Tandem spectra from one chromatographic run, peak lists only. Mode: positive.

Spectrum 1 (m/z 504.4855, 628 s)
strong (>30%): 107.9706 172.1599 184.8918 204.8975 256.2653 268.3021 280.2303 282.8846 284.2885 294.7737 320.8776 348.1776 381.1973 388.8526 485.1939 501.3685 502.3430 502.4690

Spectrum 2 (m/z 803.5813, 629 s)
strong (>30%): 226.9548 313.2772 519.2872 525.3417 566.8911
medium (5-30%): 158.9691 418.3737 442.9653 466.5255 467.5367 484.7288 497.3139 498.9004 672.4862 739.5121 799.4781 799.6140 801.5891

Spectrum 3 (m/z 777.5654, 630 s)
strong (>30%): 497.3079
medium (5-30%): 136.1777 151.1491 158.9642 201.1635 226.9519 240.2453 250.8898 313.2741 430.9174 438.5064 498.3127 521.3104 521.4083 523.6051 774.8812 775.5479 775.8846

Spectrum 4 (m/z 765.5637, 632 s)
strong (>30%): 226.9514 362.9272 494.5760 522.5936 763.5169
medium (5-30%): 128.9550 158.9669 197.0532 237.1038 305.1707 315.1577 360.0959 498.8978 508.5803 523.4871 523.6076 624.3808 761.6115

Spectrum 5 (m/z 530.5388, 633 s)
strong (>30%): 158.9640 159.9691 226.9556 243.9570 271.1774 276.1543 311.9542 352.3594 362.9328 421.0679 465.2496 466.2287 466.9422 468.3923 482.2608 496.2874 527.2302 528.3273

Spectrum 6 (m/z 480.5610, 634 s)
strong (>30%): 252.9551 265.0023 283.2568 303.8859 340.0221 342.2899 354.2368 371.2667 381.4106 414.9140 424.8802 441.4211 478.0809

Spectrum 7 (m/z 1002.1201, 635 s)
strong (>30%): 494.7029 495.7098
medium (5-30%): 218.2568 227.0122 253.1577 320.9511 363.0235 431.0349 454.9959 462.9942 466.6515 496.7113 518.7192 524.7968 800.9909 867.8209 889.9088 933.7188

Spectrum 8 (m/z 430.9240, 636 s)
strong (>30%): 227.0777
medium (5-30%): 159.0545 161.0589 177.2062 184.9947 225.1606 227.1931 228.0849 297.9899 315.0347 363.1265 387.4408 428.4561

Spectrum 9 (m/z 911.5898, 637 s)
strong (>30%): 227.0788 494.8385 495.8500 777.9766
medium (5-30%): 141.9926 283.1448 287.1240 431.1508 477.5745 631.6665 632.6786 633.6887 683.7406 749.9206 756.7613 778.9795 783.7729 800.2120

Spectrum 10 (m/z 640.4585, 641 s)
strong (>30%): 91.0269 149.1871 159.0547 227.0789 257.1102 330.9261 335.1212 363.1186 383.4437 437.3806 439.9776 506.0546 570.1797 579.5952 629.7920 638.3073 638.6796 638.8281

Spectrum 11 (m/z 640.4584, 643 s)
strong (>30%): 177.2062 219.1888 227.0800 228.0799 239.0468 265.0728 289.8350 308.1558 337.1244 425.5155 434.2848 506.1618 534.8619 569.6202 606.7192 637.2493 638.3151 638.8253

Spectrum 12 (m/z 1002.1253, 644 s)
strong (>30%): 227.0799 494.8422 495.8430
medium (5-30%): 158.9366 175.0482 233.0808 363.1255 431.1574 485.7864 508.8604 522.9018 576.5419 703.2469 729.1754 770.0359 839.2950 985.9841 999.2969

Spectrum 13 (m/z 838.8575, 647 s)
strong (>30%): 227.0778
medium (5-30%): 159.0552 228.0844 243.0634 295.1008 363.1307 393.3149 404.3048 431.1526 447.1484 487.0581 499.1825 509.8276 567.2048 635.2226 703.2507 754.6743 767.9655

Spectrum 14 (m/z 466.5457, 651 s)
strong (>30%): 110.0334 130.0658 159.0531 186.1440 227.0739 228.0815 343.2579 346.1957 357.3457 363.1596 389.4722 423.1204 425.6790 433.2683 446.2990 462.7666 464.5429 464.6911

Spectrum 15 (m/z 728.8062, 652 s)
strong (>30%): 685.8102 686.8230
medium (5-30%): 159.0517 253.0155 253.1485 288.3218 319.0388 321.0439 363.1248 389.0520 431.1510 494.8333 526.1235 534.2949 562.7554 588.7385 623.2377 687.8217

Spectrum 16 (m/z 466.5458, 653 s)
strong (>30%): 129.0329 159.0495 159.0821 201.0826 219.0385 227.0805 240.2946 241.1531 284.9895 311.1818 372.4239 389.0683 399.4181 454.4431 464.0270 464.7934

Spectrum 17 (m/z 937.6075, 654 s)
strong (>30%): 159.0571 227.0800 351.2471 363.1313 431.1563 431.1957 497.5882 522.8873 522.9332 523.8918 659.7253 660.7241 681.7304 682.7271 703.2498 771.2744 803.9982 808.7631

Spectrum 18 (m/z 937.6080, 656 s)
strong (>30%): 227.0151 293.0595 363.0246 431.0328 508.7189 522.7421 523.7490 567.0451 635.0511 659.5419 660.5471 703.0552 797.0129 803.7769 804.7844
medium (5-30%): 347.1931 499.0364 513.9299

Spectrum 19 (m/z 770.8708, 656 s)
strong (>30%): 227.0155 363.0273 499.0434
medium (5-30%): 123.1210 135.0401 142.1166 159.0066 278.2913 354.9971 355.3797 364.0302 431.0318 567.0479 628.9801 635.0552 676.8474 707.7537 767.7155

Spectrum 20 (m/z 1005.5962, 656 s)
strong (>30%): 495.7074 937.8470 938.8478
medium (5-30%): 159.0088 227.0154 228.0239 363.0249 380.3809 494.7009 499.0483 502.6507 556.9229 659.5555 681.5306 803.7812 849.1208 939.8447 940.8472

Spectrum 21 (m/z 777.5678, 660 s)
strong (>30%): 227.0159 314.3681 497.4446 521.4485 522.7556 775.0912
medium (5-30%): 226.9674 270.9566 313.3837 474.2148 475.4680 499.4338 523.7427 601.6918 641.1398 643.5815 646.0729 775.7661

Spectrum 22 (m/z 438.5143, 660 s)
strong (>30%): 147.0286 159.0074 184.9590 203.8577 253.1982 275.2153 355.0753 371.2686 371.9279 394.9240 419.7018 435.3578 436.8332

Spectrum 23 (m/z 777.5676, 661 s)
strong (>30%): 226.9544 497.3101 498.3167 521.3056 775.8781
medium (5-30%): 183.0674 235.1429 262.1828 313.2778 327.2411 434.9806 522.5992 537.6236 575.6387 583.8984 766.8226 774.8792 775.5385

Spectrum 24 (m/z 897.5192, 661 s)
strong (>30%): 226.9538 270.9860 286.9792 343.1009 354.8988 387.0402 401.0540 471.1299 494.5657 583.2500 585.1966 655.2800 670.3003 692.8320 767.3672 768.3710 769.3668 879.4745

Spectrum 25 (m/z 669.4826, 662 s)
strong (>30%): 158.9618 191.2441 226.9543 252.1322 284.2740 312.2980 430.9132 498.9037 632.4135 667.1235 667.4092 667.4964
medium (5-30%): 231.1961 363.9267 420.2386 658.4765 666.4736 667.6633

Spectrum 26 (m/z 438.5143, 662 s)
strong (>30%): 109.0334 129.1262 175.0614 185.8997 195.1214 217.1187 254.2789 270.3157 301.1782 314.0445 315.1103 321.1542 322.3999 371.1601 372.1713 373.1606 382.3621 436.3761

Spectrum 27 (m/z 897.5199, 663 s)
strong (>30%): 168.9579 226.9534 252.9768 270.9897 286.9838 329.0320 387.0348 501.1026 539.3188 583.2587 584.2610 625.2682 655.2731 656.2770 755.3590 767.3669 768.3612 879.4854

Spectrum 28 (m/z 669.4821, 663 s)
strong (>30%): 96.9608 226.9519 310.3219 312.2997 362.9267 368.3579 403.7296 430.9158 494.5597 666.4308 667.1295 667.7413
medium (5-30%): 212.1749 227.9550 294.9369 499.9008 564.8630 636.4188

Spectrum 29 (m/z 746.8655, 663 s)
strong (>30%): 494.5675 709.3840
medium (5-30%): 114.0515 133.0677 200.8583 242.2907 291.1934 377.3058 423.7585 430.9101 495.2946 509.5979 583.8895 655.2340 710.3833 743.3950 743.4384 744.6107

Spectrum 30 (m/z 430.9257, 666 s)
strong (>30%): 226.9521
medium (5-30%): 101.0287 136.1096 158.9628 226.9848 227.9545 252.8685 286.1721 294.9382 311.2996 318.8578 320.8591 339.1899 349.1936 351.9916 362.9356 428.3118 429.3248

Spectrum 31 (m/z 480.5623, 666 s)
strong (>30%): 209.0441 241.2751 242.2874 243.9436 254.2924 256.2695 256.2941 284.2936 409.2364 413.2675 432.1873 438.4603 441.2979 463.8240 472.2958 477.2470 477.7687 478.2690

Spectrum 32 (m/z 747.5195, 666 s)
strong (>30%): 469.2808 470.2823 494.5699 519.2962 522.5981 709.3778 710.3771 711.3705
medium (5-30%): 115.0414 226.9494 254.2880 307.8931 330.2313 447.3124 457.8312 520.3015 542.9321 567.5126

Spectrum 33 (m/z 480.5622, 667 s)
strong (>30%): 122.9805 169.1951 173.1546 227.2548 228.2277 229.7663 230.9351 231.0863 256.2670 284.3333 313.2716 343.1327 372.1694 372.9183 411.1279 441.2890 442.3009 478.2985

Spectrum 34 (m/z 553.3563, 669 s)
strong (>30%): 497.2788
medium (5-30%): 441.2115 498.2801 508.5511 550.6263 551.6258
weak (<5%): 252.8870 261.0169 282.3138 285.3038 372.4498 442.2042 499.2850 508.6031 531.0032 543.3856 550.7051 551.7245

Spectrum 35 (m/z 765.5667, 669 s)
strong (>30%): 158.9616 226.9130 226.9545 236.1255 362.9238 413.2020 430.9104 469.2789 470.2731 494.5634 498.9021 522.5969 523.6009 593.5617 629.0831 634.8820 702.8532 763.5057

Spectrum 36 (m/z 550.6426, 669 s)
strong (>30%): 497.2788
medium (5-30%): 251.0524 441.2147 475.2943 498.2805
weak (<5%): 240.2713 252.8807 254.2845 256.2716 271.3134 301.1357 344.1434 363.1824 442.2162 476.2964 494.8051 548.3342 548.5742

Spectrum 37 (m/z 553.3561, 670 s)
strong (>30%): 497.2803 498.2837
medium (5-30%): 441.2178 499.2820 550.6227 551.6354
weak (<5%): 285.3009 306.9092 442.2199 443.2228 494.5581 508.5354 550.3662 551.0433 551.3458 551.3899 551.8236 553.3603

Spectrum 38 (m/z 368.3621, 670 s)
strong (>30%): 282.3171 326.3438
medium (5-30%): 158.9683 252.8972 258.1993 271.2188 282.2206 283.3228 292.2868 296.1024 308.3318 311.1837 312.3242 327.3466 350.3323 363.1851 365.8253 366.2326

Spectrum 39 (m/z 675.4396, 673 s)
strong (>30%): 146.1260 158.9612 226.9537 252.8745 278.2243 393.2395 473.8202 507.8068 508.6007 527.9149 542.8267 605.2606 610.9720 640.4340 640.9651 654.4595 672.9388 673.5198

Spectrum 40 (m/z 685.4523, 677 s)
strong (>30%): 141.1273 226.9535 226.9851 267.1704 301.2187 302.2107 345.2038 362.9209 467.1805 470.3253 493.3061 498.9056 555.3904 593.7996 619.4113 622.7463 648.4340 683.4263

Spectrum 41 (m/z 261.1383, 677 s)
strong (>30%): 96.9172 132.0842 171.1211 178.9869 217.0682 235.0323 242.1410 259.0213

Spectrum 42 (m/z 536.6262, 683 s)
strong (>30%): 137.0582 229.1576 254.3066 262.0660 270.3140 282.2837 282.3182 283.3311 284.2884 285.3278 318.9923 336.8116 443.4610 453.7736 470.3668 474.9408 493.5626 518.5551

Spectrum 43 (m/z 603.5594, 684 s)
strong (>30%): 173.1564 207.1381 226.9559 281.1385 303.2668 331.0380 357.1544 362.9236 371.1620 383.1710 430.9193 473.3123 498.9044 501.4761 504.4973 520.8419 561.4094 565.4428

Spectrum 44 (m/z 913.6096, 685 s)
strong (>30%): 80.0482 226.9512 252.0622 255.1580 290.1746 360.9625 367.3072 419.2715 421.2948 494.5658 495.5678 657.3443 658.3781 659.3485 783.4333 887.5892 909.6437 910.6588

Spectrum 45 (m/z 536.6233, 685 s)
strong (>30%): 61.9133 226.2544 226.9493 284.3011 349.7216 381.8284 427.2211 447.9226 453.7922 469.7995 470.3171 483.5355 502.8704 520.5377 533.2071 533.3914 533.8643 534.5621

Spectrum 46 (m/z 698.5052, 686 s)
strong (>30%): 158.9648 226.9525 362.9252 430.9137 566.8915
medium (5-30%): 118.1266 272.7056 352.3317 425.1524 494.5763 498.9051 534.3571 634.8783 664.4634 667.9609 696.0050 696.2503 696.5130

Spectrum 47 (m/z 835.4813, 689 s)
strong (>30%): 226.9521 362.9292 634.8839
medium (5-30%): 158.9626 227.9528 293.9663 294.9359 430.9166 494.5549 498.9004 502.9880 555.2173 566.8962 567.8869 583.2628 613.4749 702.8643 833.5906

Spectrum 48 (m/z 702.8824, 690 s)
strong (>30%): 226.9516 362.9268 430.9167 698.9897 699.4857
medium (5-30%): 146.1155 158.9643 226.2569 294.9408 431.9145 498.8966 499.9091 522.5814 566.8919 698.3759 698.4905 699.9829 700.4870

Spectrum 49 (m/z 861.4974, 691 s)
strong (>30%): 158.9646 226.9500 268.9651 270.9934 320.8617 349.1927 430.9189 522.5905 556.8379 583.2498 585.2670 605.2433 606.2419 698.4600 708.5031 859.4652 859.5241 859.6102

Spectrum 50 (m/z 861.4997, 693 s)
strong (>30%): 226.9509 270.9872 329.0258 362.9304 583.2498 585.2526 605.2406 859.6328
medium (5-30%): 135.0020 320.8624 584.2521 761.8303 797.4448 857.5112 858.5670 858.6504 859.5320 859.7292

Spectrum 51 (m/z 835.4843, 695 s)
strong (>30%): 226.9521 566.8979 702.8646
medium (5-30%): 149.1374 158.9639 173.1580 214.1647 317.2848 353.2609 362.9316 424.3459 430.9119 498.9051 567.8778 613.4804 632.5806 766.4993 831.6735

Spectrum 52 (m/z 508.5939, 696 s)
strong (>30%): 132.9869 256.2633 288.3370 354.8718 371.1607 434.1625 439.1579 439.9279 460.2097 478.5343 483.7105 489.8169 495.9528 500.1091 504.5106 505.8434 506.5267 506.5638

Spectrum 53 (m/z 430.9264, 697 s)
strong (>30%): 226.9522
medium (5-30%): 70.9781 85.9110 86.8727 158.9670 160.9677 214.2430 227.9548 228.9577 239.0920 362.9314 387.1897 426.4815 428.3120 428.3738 429.2308
weak (<5%): 250.8823 388.1809

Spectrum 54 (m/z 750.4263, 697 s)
strong (>30%): 709.3806 710.3839 711.3826
medium (5-30%): 158.9657 226.9557 693.3480 712.3835 746.8477 747.2662 747.8501 748.4960
weak (<5%): 295.1514 494.5665 495.5715 605.4259 680.5726 709.4972 713.7371

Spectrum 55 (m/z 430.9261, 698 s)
strong (>30%): 226.9540
medium (5-30%): 79.8846 90.9742 119.1561 131.9678 158.9631 227.9578 263.2468 294.9396 311.2882 320.8579 361.2048 362.9374 363.9365 392.2135 428.7404 429.3278 429.3743

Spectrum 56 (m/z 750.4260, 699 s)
strong (>30%): 709.3814 710.3890 711.3787
medium (5-30%): 158.9659 226.9534 494.5717 694.3571 712.3835 713.4005 746.8516 747.8536 748.8488
weak (<5%): 239.1412 447.9019 495.5687 522.5972 538.3382 693.3448

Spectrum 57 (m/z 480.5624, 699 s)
strong (>30%): 158.9659 175.9601 214.1527 228.2673 242.2839 256.2687 256.3005 302.2285 307.1534 312.9062 320.8615 413.2838 417.2494 441.3275 462.5181 464.5143 465.5270 478.5278

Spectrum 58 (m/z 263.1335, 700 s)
strong (>30%): 261.1338
medium (5-30%): 81.9106 105.9575 135.0025 175.0904 197.8772 204.9679

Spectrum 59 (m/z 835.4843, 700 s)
strong (>30%): 226.9532 430.9134 702.8693
medium (5-30%): 158.9668 165.0953 282.2847 362.9274 362.9576 375.2506 474.4699 479.2538 496.4016 566.8915 575.3679 607.2563 613.4750 634.8801 703.8844

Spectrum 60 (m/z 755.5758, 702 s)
strong (>30%): 710.3840 711.3802 712.3821 753.5499
medium (5-30%): 205.0783 469.2738 470.2833 497.3082 498.3138 695.3567 709.3686 713.3852 714.3865
weak (<5%): 525.3399 640.7349 696.3606 751.4962 753.4208

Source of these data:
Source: Cyanobacteria
Acquired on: maXis
Preparation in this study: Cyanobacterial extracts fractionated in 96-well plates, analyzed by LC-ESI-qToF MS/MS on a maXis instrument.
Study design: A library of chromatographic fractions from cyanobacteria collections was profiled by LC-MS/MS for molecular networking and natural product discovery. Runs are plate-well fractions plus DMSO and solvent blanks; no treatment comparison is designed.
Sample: method: LC-ESI-qToF MS/MS, maXis
Study: Cyanobacteria
